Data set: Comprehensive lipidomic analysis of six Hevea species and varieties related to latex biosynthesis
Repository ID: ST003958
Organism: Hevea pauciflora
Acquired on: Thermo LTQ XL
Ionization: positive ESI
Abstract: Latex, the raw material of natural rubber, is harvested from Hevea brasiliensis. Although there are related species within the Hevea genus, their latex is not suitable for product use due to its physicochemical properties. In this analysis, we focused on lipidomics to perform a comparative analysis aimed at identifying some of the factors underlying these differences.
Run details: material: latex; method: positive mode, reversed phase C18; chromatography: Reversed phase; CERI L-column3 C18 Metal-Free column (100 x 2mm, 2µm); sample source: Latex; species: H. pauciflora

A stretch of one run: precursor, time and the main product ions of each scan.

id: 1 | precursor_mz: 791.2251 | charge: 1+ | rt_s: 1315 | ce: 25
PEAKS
791.224:100%
789.212:26%
774.185:12%
729.222:11%
697.187:12%
519.040:10%
392.989:10%
289.094:10%
285.849:11%
228.094:12%
213.054:54%
201.996:10%
197.860:10%
157.995:12%
151.969:11%
121.028:83%

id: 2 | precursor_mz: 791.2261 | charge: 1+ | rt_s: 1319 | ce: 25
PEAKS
791.224:100%
789.204:26%
697.188:16%
589.738:13%
450.460:10%
213.054:49%
199.826:10%
171.098:10%
121.028:95%
108.930:10%

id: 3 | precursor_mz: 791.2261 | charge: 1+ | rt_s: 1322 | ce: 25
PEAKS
791.227:95%
789.207:27%
746.150:10%
743.023:9%
645.287:9%
626.699:9%
610.889:11%
567.045:10%
537.807:12%
479.298:9%
465.754:12%
460.302:10%
423.940:10%
405.335:10%
308.732:10%
213.055:45%
181.876:9%
121.028:100%

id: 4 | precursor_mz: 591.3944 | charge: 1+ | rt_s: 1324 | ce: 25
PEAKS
591.395:100%
532.831:6%
476.321:8%
406.414:6%
398.168:6%
388.993:7%
257.260:8%
196.164:7%
192.909:7%
156.166:7%

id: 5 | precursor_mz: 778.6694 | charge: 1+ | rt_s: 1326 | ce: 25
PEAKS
501.965:81%
420.395:83%
393.743:77%
311.680:93%
302.714:100%
216.965:93%
154.859:81%
147.078:84%

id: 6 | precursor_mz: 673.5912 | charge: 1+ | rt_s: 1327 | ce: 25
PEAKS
673.590:100%
634.725:8%
600.164:7%
572.926:8%
572.052:7%
549.032:9%
494.941:8%
462.666:7%
439.940:7%
279.196:7%
215.751:6%
201.158:10%
104.004:7%

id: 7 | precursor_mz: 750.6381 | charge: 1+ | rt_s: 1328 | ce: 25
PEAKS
687.755:99%
585.188:100%
428.169:86%
410.428:94%
370.963:81%
368.653:82%
335.762:82%
258.162:87%
136.160:92%

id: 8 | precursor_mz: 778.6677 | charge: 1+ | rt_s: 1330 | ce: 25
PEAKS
717.501:81%
522.016:81%
191.208:89%
183.146:100%
143.932:83%
139.819:69%

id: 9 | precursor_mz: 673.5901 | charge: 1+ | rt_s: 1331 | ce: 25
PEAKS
673.588:100%
671.208:13%
603.226:11%
362.758:10%
328.049:10%
283.947:9%
277.762:9%
223.198:9%
177.225:9%
173.052:10%
125.083:10%
115.097:10%

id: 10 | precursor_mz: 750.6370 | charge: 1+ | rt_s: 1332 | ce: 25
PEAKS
717.779:96%
520.867:100%
490.551:98%
271.950:89%
256.758:86%
196.984:75%

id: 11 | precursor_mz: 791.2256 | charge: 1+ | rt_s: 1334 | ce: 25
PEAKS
791.223:89%
789.216:19%
694.947:10%
503.105:9%
455.813:10%
395.902:10%
320.082:9%
312.145:11%
301.190:11%
287.923:9%
213.054:52%
208.838:9%
165.078:12%
122.114:12%
121.144:9%
121.028:100%
105.053:9%

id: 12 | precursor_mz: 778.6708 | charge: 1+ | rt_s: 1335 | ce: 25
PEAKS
615.136:72%
606.738:87%
520.310:100%
514.978:76%
480.709:77%
443.083:73%
314.072:73%
305.987:77%
283.749:74%
215.111:75%
198.977:93%
189.137:79%

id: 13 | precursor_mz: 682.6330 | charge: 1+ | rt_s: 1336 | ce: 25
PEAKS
682.635:50%
664.625:100%
479.368:21%
435.963:25%
384.426:21%
380.922:21%
318.064:26%
232.283:21%
198.913:24%
186.215:21%

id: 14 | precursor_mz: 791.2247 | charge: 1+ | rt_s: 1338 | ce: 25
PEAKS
791.224:100%
789.622:11%
789.205:24%
697.180:18%
452.795:10%
443.042:10%
404.709:9%
292.850:9%
292.695:11%
267.142:10%
213.054:57%
205.988:9%
175.953:10%
160.988:9%
142.063:10%
121.028:94%
115.118:9%
100.933:8%

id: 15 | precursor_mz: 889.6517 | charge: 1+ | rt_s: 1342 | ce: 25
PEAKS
889.650:100%
809.355:2%
782.865:2%
714.175:2%
646.183:2%
543.900:2%
481.005:2%
439.500:2%
420.355:2%
408.114:2%
317.825:2%

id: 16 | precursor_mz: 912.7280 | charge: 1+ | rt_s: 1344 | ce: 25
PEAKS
867.398:35%
828.112:33%
766.782:35%
525.666:31%
453.276:37%
397.383:100%
346.687:37%
284.102:33%
266.758:31%
230.054:41%
206.244:32%
199.993:34%
130.143:30%

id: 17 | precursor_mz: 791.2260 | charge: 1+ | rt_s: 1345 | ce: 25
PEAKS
791.225:100%
789.616:58%
789.210:27%
749.911:12%
710.748:11%
628.931:9%
533.248:12%
408.157:10%
404.460:12%
322.868:11%
273.737:11%
251.775:10%
213.055:38%
164.120:10%
121.028:91%

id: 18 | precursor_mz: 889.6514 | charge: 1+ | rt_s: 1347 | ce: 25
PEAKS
889.649:100%
641.784:1%
604.159:1%
603.929:1%
226.283:1%
202.965:1%
201.896:1%
189.954:1%
175.025:1%
139.919:1%
131.077:1%
126.137:1%
103.929:1%

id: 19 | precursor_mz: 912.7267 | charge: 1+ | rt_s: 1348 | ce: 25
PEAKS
840.616:19%
752.516:24%
747.627:20%
709.403:22%
497.118:23%
453.283:34%
407.820:20%
397.379:100%
143.136:23%
126.842:21%

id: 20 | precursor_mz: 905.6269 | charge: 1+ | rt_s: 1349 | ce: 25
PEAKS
905.624:100%
903.685:26%
862.286:6%
807.333:8%
775.995:6%
652.459:8%
285.321:5%
160.911:7%
146.163:7%
112.010:6%

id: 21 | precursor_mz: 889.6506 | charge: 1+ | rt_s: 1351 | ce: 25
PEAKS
889.649:100%
827.685:1%
486.195:1%
312.690:1%

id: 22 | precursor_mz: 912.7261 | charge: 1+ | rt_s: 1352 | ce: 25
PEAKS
863.308:36%
762.339:41%
737.900:48%
626.769:45%
542.923:35%
397.386:100%
343.859:35%
317.207:40%
171.090:33%
121.149:32%
112.128:43%

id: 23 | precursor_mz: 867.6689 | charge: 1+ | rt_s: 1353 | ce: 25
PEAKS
867.664:60%
807.368:21%
703.700:19%
571.015:17%
545.423:20%
511.929:20%
397.380:100%
315.667:18%
311.732:18%
280.835:20%
172.817:18%
118.847:21%
111.869:19%

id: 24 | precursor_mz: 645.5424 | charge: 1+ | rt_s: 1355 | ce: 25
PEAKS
645.541:100%
614.640:3%
587.130:4%
515.494:3%
503.523:3%
423.171:3%
381.777:4%
328.764:3%
289.350:3%
174.931:3%
113.056:3%

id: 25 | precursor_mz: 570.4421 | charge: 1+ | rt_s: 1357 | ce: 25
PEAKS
570.443:100%
521.318:8%
420.162:8%
364.768:8%
331.406:8%
325.138:8%
200.248:9%
180.915:8%

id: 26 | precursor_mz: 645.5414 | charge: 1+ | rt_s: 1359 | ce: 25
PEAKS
645.541:100%
501.996:3%
448.919:3%
335.075:3%
178.091:2%

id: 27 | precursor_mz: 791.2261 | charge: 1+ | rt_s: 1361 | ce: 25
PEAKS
791.224:85%
789.618:26%
789.211:41%
750.947:11%
697.172:15%
650.220:9%
619.997:12%
488.815:10%
422.175:11%
362.671:10%
352.732:10%
318.340:8%
295.852:10%
249.964:10%
213.054:44%
164.103:12%
121.028:100%

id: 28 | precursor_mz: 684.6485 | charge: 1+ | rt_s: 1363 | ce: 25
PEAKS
684.651:75%
666.635:100%
663.270:9%
648.628:22%
590.107:10%
422.674:9%
282.280:33%
199.064:7%
198.066:7%
176.151:11%
143.015:15%
134.041:9%

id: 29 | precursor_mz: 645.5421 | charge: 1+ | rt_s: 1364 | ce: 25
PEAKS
645.542:100%
637.604:6%
557.780:7%
532.855:6%
402.276:7%
383.175:8%
331.204:8%
327.844:6%
219.851:7%
161.007:6%

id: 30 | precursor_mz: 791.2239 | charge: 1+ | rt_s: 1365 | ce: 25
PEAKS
791.225:96%
789.624:15%
789.205:22%
697.175:20%
648.069:10%
645.506:10%
617.556:10%
577.223:9%
486.137:11%
392.243:9%
379.720:10%
349.185:10%
307.997:11%
290.927:9%
213.053:50%
197.991:10%
188.212:9%
178.179:10%
160.117:9%
121.028:100%
109.100:10%
105.945:9%

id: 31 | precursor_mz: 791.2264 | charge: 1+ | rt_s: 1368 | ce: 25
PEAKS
791.224:100%
789.613:12%
789.209:29%
697.171:16%
666.214:10%
661.245:10%
542.007:9%
541.551:9%
507.859:9%
328.127:8%
281.864:9%
213.054:47%
172.165:9%
162.880:8%
146.899:9%
122.976:9%
121.028:83%

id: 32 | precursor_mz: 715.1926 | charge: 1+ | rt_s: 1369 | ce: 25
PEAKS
713.241:14%
697.185:100%
547.573:10%
451.670:11%
416.467:9%
254.988:9%
252.206:9%
186.852:11%
160.109:9%
131.123:8%
121.028:83%
111.132:9%

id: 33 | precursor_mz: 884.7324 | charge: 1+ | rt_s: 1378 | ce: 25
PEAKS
832.812:22%
645.954:23%
587.657:26%
521.829:27%
494.605:20%
472.330:27%
455.559:21%
455.524:21%
398.015:21%
258.260:26%
228.289:23%
213.054:94%
186.061:25%
167.177:30%
158.176:22%
150.835:20%
121.028:100%
108.099:24%

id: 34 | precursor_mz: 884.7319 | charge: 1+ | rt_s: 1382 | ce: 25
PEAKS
741.930:21%
639.823:19%
542.548:19%
472.141:19%
457.328:18%
397.369:26%
254.128:20%
228.154:19%
226.910:21%
213.054:57%
182.147:19%
121.028:100%

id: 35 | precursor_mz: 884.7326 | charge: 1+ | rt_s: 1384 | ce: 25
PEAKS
697.174:34%
468.334:30%
368.808:31%
339.312:28%
327.099:25%
316.740:28%
270.226:26%
213.054:94%
207.039:31%
121.028:100%

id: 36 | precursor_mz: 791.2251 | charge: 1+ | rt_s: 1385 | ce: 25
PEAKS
791.227:83%
789.624:12%
789.205:21%
697.190:17%
658.191:8%
532.839:9%
462.400:8%
456.520:9%
440.264:8%
417.879:8%
413.207:8%
278.189:9%
213.054:49%
166.192:8%
121.028:100%
116.049:9%
103.857:7%

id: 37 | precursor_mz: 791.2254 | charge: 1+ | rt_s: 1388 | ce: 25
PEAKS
791.225:99%
789.622:21%
789.208:38%
698.067:10%
697.170:13%
556.759:8%
547.880:9%
473.929:11%
458.331:9%
426.476:9%
352.725:10%
323.683:10%
213.054:45%
186.882:9%
126.978:9%
121.028:100%

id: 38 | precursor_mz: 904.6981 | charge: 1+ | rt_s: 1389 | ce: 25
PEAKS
904.697:100%
692.555:7%
501.793:6%
491.587:7%
474.470:6%
422.952:6%
419.688:7%
256.998:5%
182.084:6%
170.853:7%
144.168:7%
141.843:6%

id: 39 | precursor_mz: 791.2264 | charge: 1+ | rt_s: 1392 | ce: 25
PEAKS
791.224:100%
789.211:23%
697.181:19%
530.279:11%
448.247:10%
419.165:8%
317.928:8%
225.886:9%
213.053:46%
133.858:8%
121.028:94%
118.976:10%

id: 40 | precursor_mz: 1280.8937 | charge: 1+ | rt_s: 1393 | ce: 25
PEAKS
1091.633:80%
910.830:86%
870.684:88%
772.555:87%
427.654:84%
389.470:73%
369.423:75%
318.259:75%
291.230:100%
215.986:65%
175.950:73%
133.931:75%

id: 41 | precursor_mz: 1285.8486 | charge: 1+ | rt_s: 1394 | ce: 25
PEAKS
1285.854:100%
1171.914:8%
1146.138:7%
1129.821:12%
582.228:8%
442.151:7%
403.449:6%
305.768:7%
255.745:6%
206.914:7%
169.105:7%
130.991:6%
125.047:6%
100.920:6%

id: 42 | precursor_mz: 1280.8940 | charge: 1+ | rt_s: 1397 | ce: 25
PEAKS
1242.276:53%
1163.686:46%
1146.624:63%
1129.943:100%
967.675:51%
349.197:47%
291.230:53%
212.063:46%
152.803:44%
151.822:50%

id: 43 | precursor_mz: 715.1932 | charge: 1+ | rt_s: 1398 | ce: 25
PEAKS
713.218:14%
697.185:100%
688.632:13%
649.865:12%
643.800:14%
624.443:12%
563.137:12%
540.413:13%
406.799:11%
382.295:14%
361.901:12%
345.803:12%
319.815:12%
179.201:12%
177.940:11%
163.081:11%
121.028:96%

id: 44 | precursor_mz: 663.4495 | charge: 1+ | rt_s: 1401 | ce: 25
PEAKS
663.453:34%
647.472:100%
607.388:40%
551.327:39%
495.265:41%
439.207:8%
385.082:8%
368.165:7%
303.905:6%
290.994:6%
254.787:6%
189.942:6%
161.049:6%
155.953:8%
106.080:6%

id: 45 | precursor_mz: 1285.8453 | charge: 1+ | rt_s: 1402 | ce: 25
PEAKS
1285.852:100%
1265.312:16%
1134.548:16%
1129.882:28%
1106.680:18%
827.192:14%
647.471:31%
553.358:15%
544.756:19%
518.355:15%
504.097:16%
357.335:13%
286.044:15%
192.185:13%
176.226:14%
132.054:14%

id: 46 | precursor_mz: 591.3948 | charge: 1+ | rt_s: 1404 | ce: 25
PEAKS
591.395:100%
462.163:3%
373.669:2%
368.170:3%
277.712:2%
264.732:3%
223.811:2%
197.832:3%
139.905:3%
138.971:2%

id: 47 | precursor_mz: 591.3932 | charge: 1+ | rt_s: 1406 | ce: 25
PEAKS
591.396:100%
535.335:3%
449.340:3%
440.921:2%
368.002:2%
306.851:3%
304.161:3%
271.225:2%
216.042:2%
201.962:2%
168.972:2%

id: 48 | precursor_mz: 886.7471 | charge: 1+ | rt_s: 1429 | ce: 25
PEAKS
885.226:24%
774.084:23%
698.312:29%
647.471:100%
626.261:23%
574.945:25%
523.430:24%
377.785:21%
279.300:25%
252.161:25%
214.143:25%
213.052:49%
165.843:27%
121.028:82%

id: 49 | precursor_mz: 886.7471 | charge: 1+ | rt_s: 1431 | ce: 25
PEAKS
884.250:100%
829.741:35%
810.844:43%
730.827:42%
712.305:31%
647.475:70%
511.074:32%
470.354:39%
431.389:33%
388.688:33%
386.808:29%
341.326:30%
213.053:45%
173.897:32%
121.026:50%
108.005:34%

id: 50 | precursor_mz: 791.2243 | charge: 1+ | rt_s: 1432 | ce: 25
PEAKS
791.224:85%
789.205:36%
711.184:9%
697.172:18%
552.314:10%
343.152:10%
230.145:8%
213.053:57%
121.028:100%

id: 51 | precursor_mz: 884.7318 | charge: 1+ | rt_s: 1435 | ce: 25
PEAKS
849.537:28%
698.173:26%
697.178:25%
673.105:21%
605.250:19%
433.191:21%
213.054:68%
121.028:100%
110.856:20%

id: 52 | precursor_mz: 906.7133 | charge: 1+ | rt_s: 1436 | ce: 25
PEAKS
906.712:100%
859.217:3%
540.955:2%
523.201:2%
523.165:2%
515.060:2%
442.072:2%
309.329:2%
304.904:2%
280.028:2%
262.134:2%
250.775:2%
212.059:3%
157.961:2%
100.072:2%

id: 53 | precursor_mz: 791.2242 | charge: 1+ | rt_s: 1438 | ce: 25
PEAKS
791.224:100%
789.212:26%
763.808:9%
697.178:12%
571.085:10%
550.887:8%
532.623:11%
522.432:8%
397.308:9%
386.725:8%
383.350:8%
346.134:10%
222.219:10%
213.054:52%
121.028:81%
114.087:10%

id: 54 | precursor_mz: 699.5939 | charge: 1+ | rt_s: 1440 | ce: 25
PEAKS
699.594:100%
697.183:24%
661.337:7%
647.473:15%
528.530:6%
429.302:38%
357.286:11%
285.964:7%
269.741:7%
204.985:7%
169.067:7%
165.057:23%
152.055:7%
147.047:28%
123.012:9%
121.028:66%
105.000:39%

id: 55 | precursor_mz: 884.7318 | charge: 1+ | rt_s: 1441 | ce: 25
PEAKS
766.998:22%
698.185:22%
647.469:28%
471.933:21%
280.250:18%
262.915:18%
213.054:96%
198.869:19%
141.958:22%
139.902:21%
132.159:19%
121.028:100%
118.020:22%
111.990:20%

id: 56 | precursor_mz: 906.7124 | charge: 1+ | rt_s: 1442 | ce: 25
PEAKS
906.712:100%
760.592:3%
510.484:4%
362.831:3%
318.821:4%
318.287:3%
278.964:3%
203.255:3%
120.020:3%
108.956:3%

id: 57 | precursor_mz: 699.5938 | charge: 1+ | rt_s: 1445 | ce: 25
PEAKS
699.594:99%
697.188:32%
537.702:10%
513.456:10%
470.528:10%
429.304:38%
381.078:10%
378.327:11%
357.278:18%
285.925:14%
214.219:12%
212.036:9%
147.046:17%
121.028:100%
105.000:55%

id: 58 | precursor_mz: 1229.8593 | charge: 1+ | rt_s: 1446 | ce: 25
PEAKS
1229.859:100%
1155.221:5%
1129.893:10%
1120.085:5%
862.106:4%
846.869:5%
703.242:5%
647.467:6%
557.374:4%
448.002:5%
257.111:5%
159.913:6%
107.902:5%

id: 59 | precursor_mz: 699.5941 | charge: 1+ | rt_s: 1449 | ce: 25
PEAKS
699.595:62%
697.180:34%
685.360:9%
614.097:10%
605.937:10%
532.824:9%
465.376:10%
429.304:19%
357.283:12%
214.964:9%
210.908:8%
203.910:10%
166.846:10%
160.099:11%
147.047:15%
121.028:100%
105.000:28%

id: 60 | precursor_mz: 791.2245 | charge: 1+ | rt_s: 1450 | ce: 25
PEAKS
791.223:100%
789.210:30%
780.767:7%
760.529:7%
697.184:15%
644.950:7%
454.360:7%
446.131:8%
431.301:8%
395.962:8%
330.987:9%
213.054:49%
195.072:7%
170.157:8%
127.987:8%
121.028:100%

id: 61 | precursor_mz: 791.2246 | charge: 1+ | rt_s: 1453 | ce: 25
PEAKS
791.225:100%
789.211:23%
763.319:8%
757.067:8%
697.189:13%
692.900:7%
671.315:8%
554.881:8%
416.670:7%
342.254:7%
240.024:8%
213.054:54%
189.978:6%
147.887:8%
122.088:6%
121.028:78%

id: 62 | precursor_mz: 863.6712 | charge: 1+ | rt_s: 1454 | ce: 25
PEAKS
863.670:100%
809.604:3%
805.692:3%
802.067:3%
796.321:3%
763.163:2%
738.659:3%
609.785:3%
490.208:3%
295.176:3%
269.977:3%
232.775:2%

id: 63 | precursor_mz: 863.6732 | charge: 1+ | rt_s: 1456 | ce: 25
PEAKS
863.668:100%
685.526:2%
517.872:3%
404.094:2%
376.309:2%
268.271:2%
260.163:2%
236.025:3%
128.975:2%
123.049:2%
118.114:2%
